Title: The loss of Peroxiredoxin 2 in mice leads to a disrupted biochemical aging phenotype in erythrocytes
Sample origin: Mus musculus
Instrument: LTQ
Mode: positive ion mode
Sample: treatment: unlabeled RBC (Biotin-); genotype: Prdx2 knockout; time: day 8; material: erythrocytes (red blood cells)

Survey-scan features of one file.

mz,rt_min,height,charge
302.3,5.08,5.3e5,1
424.4,5.08,1.9e5,1
448.3,5.08,1.6e5,1
254.0,5.08,1.4e5,-
286.1,5.08,1.1e5,-
431.9,5.10,3.3e6,1
437.2,5.10,6.4e5,1
474.0,5.10,2.5e5,1
850.8,5.10,1.2e5,1
234.0,5.10,1.1e5,-
400.4,5.11,1.6e6,1
416.0,5.12,1.8e5,-
251.1,5.12,1.3e5,1
420.1,5.12,1.0e5,-
422.2,5.12,9.5e4,-
426.4,5.12,6.3e5,1
417.3,5.12,2.8e5,-
418.4,5.12,1.4e5,-
261.9,5.14,3.7e6,1
245.0,5.14,1.4e6,-
267.2,5.14,8.7e5,1
510.7,5.14,2.8e5,1
684.8,5.14,1.8e5,1
216.1,5.14,9.6e4,-
404.0,5.15,1.3e5,-
362.1,5.15,9.4e4,-
428.4,5.16,6.0e5,1
319.4,5.16,1.3e5,-
260.0,5.16,1.2e5,-
700.7,5.16,9.6e4,1
246.0,5.16,5.1e6,1
277.8,5.16,4.2e6,1
229.1,5.16,1.8e6,1
283.2,5.16,1.5e6,1
228.4,5.16,4.2e5,-
762.4,5.16,4.2e5,1
251.2,5.16,3.9e5,1
542.4,5.16,2.8e5,-
354.2,5.18,1.3e7,1
359.3,5.18,6.3e6,1
